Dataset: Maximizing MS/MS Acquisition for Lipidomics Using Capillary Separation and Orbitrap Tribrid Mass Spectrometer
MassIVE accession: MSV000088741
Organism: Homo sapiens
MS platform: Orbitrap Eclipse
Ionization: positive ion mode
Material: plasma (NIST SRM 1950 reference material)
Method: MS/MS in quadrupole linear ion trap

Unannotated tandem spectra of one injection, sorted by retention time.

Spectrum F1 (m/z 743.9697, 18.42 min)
#peak_mz, Relative
68.9900, 0.08
81.0860, 0.10
85.0531, 0.11
97.0270, 0.19
184.0251, 0.06
266.2170, 0.27
384.9160, 0.11
399.8340, 0.14
400.7720, 0.06
412.7861, 0.40
426.7570, 0.14
429.0660, 0.08
441.8220, 0.06
454.7080, 0.32
455.1710, 0.06
468.7810, 0.12
469.6740, 0.24
470.1510, 0.10
483.8510, 0.16
484.9241, 0.08
489.7320, 0.28
490.1480, 0.50
496.8481, 0.46
510.8221, 0.15
511.7390, 0.54
514.7460, 0.07
525.8660, 0.28
534.1990, 0.13
538.8860, 1.00
547.9720, 0.06
564.7740, 0.08
578.5591, 0.09
579.0400, 0.06
619.6691, 0.06
620.8400, 0.88
702.2070, 0.06

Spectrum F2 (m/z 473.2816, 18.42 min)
#peak_mz, Relative
56.9500, 0.03
59.0520, 0.03
81.0070, 0.02
95.1161, 0.05
121.0221, 0.02
123.1520, 0.08
143.1761, 0.03
165.2001, 0.02
184.1181, 0.06
202.0150, 0.06
203.1690, 0.02
216.0641, 0.05
231.1701, 0.02
263.0000, 0.04
284.2690, 0.06
284.8260, 0.08
289.1850, 0.02
305.0991, 0.08
312.0181, 0.02
313.2600, 0.02
315.2450, 0.02
319.1140, 0.05
342.9810, 0.02
361.1850, 0.47
361.7440, 0.02
363.1641, 0.05
370.7470, 0.03
375.0981, 0.02
384.9741, 0.03
409.1291, 0.02
413.2130, 0.04
417.2321, 1.00
427.4630, 0.02
435.4640, 0.02
455.3411, 0.09
455.8860, 0.02

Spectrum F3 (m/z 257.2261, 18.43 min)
#peak_mz, Relative
54.9500, 0.25
56.9481, 1.00
66.9891, 0.12
69.0321, 0.52
71.0630, 0.23
80.9710, 0.20
85.0910, 0.19
93.0490, 0.15
95.0730, 0.42
97.0110, 0.15
105.0130, 0.27
106.9890, 0.19
108.1170, 0.54
109.0080, 0.51
119.1480, 0.25
120.9880, 0.15
130.9870, 0.14
133.1510, 0.51
135.1270, 0.17
136.0110, 0.36
140.9921, 0.18
142.1061, 0.13
145.0740, 0.43
147.0270, 0.30
159.0791, 0.44
161.0490, 0.23
173.1080, 0.48
175.0410, 0.33
183.0850, 0.22
187.0431, 0.43
197.1201, 0.16
201.1540, 1.00
211.1240, 0.13
215.1281, 0.19
229.1771, 0.18
239.1900, 0.30

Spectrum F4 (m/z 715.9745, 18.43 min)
#peak_mz, Relative
69.0100, 0.17
70.8880, 0.03
73.9710, 0.06
83.0770, 0.22
97.0420, 0.17
111.0840, 0.11
119.0580, 0.17
212.2240, 0.20
238.2070, 0.15
356.7750, 0.13
384.7990, 0.16
399.7160, 0.08
426.8670, 0.25
441.7070, 0.11
442.1371, 0.03
468.7831, 0.08
469.1530, 0.09
479.9350, 0.03
483.8481, 0.09
484.7991, 0.03
490.0610, 1.00
510.8670, 0.30
511.3801, 0.03
514.6910, 0.13
515.0940, 0.04
521.9200, 0.04
534.0200, 0.39
542.6390, 0.05
543.0341, 0.05
564.8961, 0.03
578.8660, 0.09
579.2031, 0.08
591.8810, 0.05
605.9900, 0.15
660.2781, 0.05
672.2800, 0.09

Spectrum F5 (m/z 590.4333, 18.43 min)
#peak_mz, Relative
70.9690, 0.16
89.0311, 0.24
104.0631, 0.23
109.0310, 0.12
121.1181, 0.12
131.0720, 0.11
133.1471, 0.35
163.1660, 0.13
165.1220, 0.28
167.1140, 0.23
184.1571, 0.37
224.9100, 0.12
248.2760, 0.18
305.2400, 0.12
311.2511, 0.15
339.3390, 0.57
343.1850, 0.12
367.3730, 0.23
401.1700, 0.11
419.5050, 0.18
423.1251, 0.17
445.2521, 0.12
461.3251, 0.20
473.4830, 0.21
479.1391, 1.00
513.4821, 0.14
515.0290, 0.20
517.2360, 0.24
527.4020, 0.16
531.3720, 0.45
535.3260, 0.50
537.4741, 0.36
555.5610, 0.58
573.4980, 0.60
574.1121, 0.12
574.4830, 0.20

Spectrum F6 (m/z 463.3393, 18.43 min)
#peak_mz, Relative
56.9490, 0.02
66.9891, 0.02
69.0261, 0.03
72.9800, 0.09
81.0830, 0.03
91.0080, 0.06
95.0990, 0.02
97.0910, 0.02
109.1100, 0.02
123.1170, 0.03
148.9441, 0.05
150.9451, 0.03
165.1580, 0.02
167.0091, 0.05
202.0870, 0.03
216.1500, 0.02
223.0560, 0.02
224.9411, 0.04
340.8841, 0.02
341.9300, 0.05
342.2570, 0.02
349.1650, 0.02
351.1430, 0.03
358.8900, 0.11
359.3280, 0.05
359.9670, 0.47
389.2340, 0.40
403.3611, 0.02
407.3100, 0.05
417.2801, 0.02
419.2610, 0.03
427.4110, 0.03
430.0991, 0.21
445.3200, 0.07
446.1090, 0.02
463.3330, 1.00

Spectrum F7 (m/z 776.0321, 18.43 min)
#peak_mz, Relative
69.0171, 0.18
71.0281, 0.05
74.0131, 0.10
81.1171, 0.10
83.0020, 0.25
84.0610, 0.02
95.0400, 0.13
97.0650, 0.20
97.9830, 0.05
109.1390, 0.08
111.0570, 0.08
123.0321, 0.05
126.0290, 0.03
140.0940, 0.02
142.0251, 0.05
154.0820, 0.06
182.1331, 0.04
212.1450, 0.17
221.2380, 0.03
238.1770, 0.08
240.2640, 0.02
250.1300, 0.03
256.1190, 0.03
266.2190, 0.02
282.2361, 0.08
490.0750, 1.00
512.8670, 0.07
533.8990, 0.09
534.3530, 0.02
580.9040, 0.03
646.3051, 0.02
658.2110, 0.02
672.2760, 0.03
718.1060, 0.05
718.5051, 0.02
744.3610, 0.02

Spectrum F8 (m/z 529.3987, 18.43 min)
#peak_mz, Relative
60.0071, 0.01
86.0630, 0.04
86.9911, 0.02
102.0870, 0.02
104.1281, 0.78
105.0850, 0.22
125.0341, 0.01
184.0791, 1.00
184.9881, 0.28
202.0750, 0.01
258.0280, 0.02
258.9771, 0.02
340.2950, 0.01
341.2740, 0.01
347.3510, 0.03
355.2931, 0.02
369.1870, 0.02
389.1750, 0.01
401.4330, 0.02
452.3641, 0.01
453.4100, 0.02
457.2550, 0.02
474.2980, 0.03
495.4790, 0.01
512.4280, 0.27

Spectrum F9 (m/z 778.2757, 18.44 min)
#peak_mz, Relative
69.0001, 0.29
71.0310, 0.07
73.9750, 0.14
81.0650, 0.08
83.1150, 0.29
85.0450, 0.02
95.1090, 0.16
97.1151, 0.26
98.1110, 0.04
100.0320, 0.02
109.0430, 0.08
111.0561, 0.08
112.0670, 0.02
123.1121, 0.05
126.1040, 0.05
137.0120, 0.03
140.0660, 0.05
142.1600, 0.04
154.1820, 0.03
156.1081, 0.02
168.0340, 0.06
182.0510, 0.03
184.0650, 0.04
221.1950, 0.06
238.1410, 0.14
240.1881, 0.02
266.1790, 0.04
282.2380, 0.08
394.9530, 0.02
470.8290, 0.02
490.0620, 1.00
534.0370, 0.14
672.2480, 0.06
716.1981, 0.02
718.4970, 0.08
744.3590, 0.02

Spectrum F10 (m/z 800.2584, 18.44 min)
#peak_mz, Relative
80.9990, 0.15
123.9840, 0.21
137.0500, 0.15
151.0231, 0.10
184.0340, 0.29
306.2590, 0.19
322.1840, 0.10
555.9690, 0.13
557.1000, 1.00
569.7620, 0.32
570.1580, 0.39
570.9740, 0.30
583.9850, 0.51
584.9260, 0.17
598.0270, 0.64
598.9140, 0.25
612.1000, 0.74
613.0801, 0.23
626.1690, 0.73
627.0800, 0.17
640.0770, 0.85
641.1771, 0.25
654.1030, 0.78
655.0970, 0.26
668.1680, 0.53
669.2660, 0.11
682.0560, 0.78
683.2500, 0.13
696.2441, 0.92
697.1111, 0.13
710.0250, 0.13
710.4030, 0.39
739.2820, 0.82
768.0180, 0.35
768.3550, 0.46
782.2090, 0.75

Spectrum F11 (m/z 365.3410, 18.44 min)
#peak_mz, Relative
54.9300, 0.25
56.9860, 0.35
67.0140, 0.32
69.0310, 0.39
71.0011, 0.34
80.9830, 0.52
83.0140, 0.66
89.0680, 0.08
95.1261, 1.00
97.0601, 0.52
99.0970, 0.11
107.1210, 0.15
109.0741, 0.69
111.1440, 0.23
121.0811, 0.22
123.1070, 0.56
125.0421, 0.10
131.0970, 0.07
135.1130, 0.15
149.1310, 0.13
151.0340, 0.27
153.0131, 0.08
161.0141, 0.09
163.0690, 0.13
165.1281, 0.09
184.0090, 0.07
209.0560, 0.11
211.1340, 0.08
235.1811, 0.09
253.1220, 0.08
305.1690, 0.36
309.2080, 0.21
319.2681, 0.08
329.3361, 0.09
347.0760, 0.24
347.4280, 0.13

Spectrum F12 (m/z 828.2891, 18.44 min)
#peak_mz, Relative
85.0751, 0.07
107.0211, 0.05
125.1260, 0.08
128.9721, 0.05
132.9980, 0.04
136.9990, 0.04
181.0680, 0.06
184.1091, 0.92
207.1380, 0.05
235.0770, 0.05
293.1330, 0.05
306.2770, 0.08
306.9601, 0.05
307.3221, 1.00
331.9970, 0.04
359.2280, 0.04
368.2860, 0.07
418.1561, 0.04
467.6660, 0.04
496.4211, 0.04
557.6220, 0.09
557.9940, 0.10
558.3500, 0.12
568.7970, 0.05
572.1531, 0.05
610.4410, 0.04
623.5380, 0.13
632.5690, 0.04
645.2941, 0.06
660.5240, 0.04
686.2321, 0.04
754.3870, 0.07
768.2900, 0.26
808.6590, 0.04
810.4250, 0.12
811.1780, 0.06
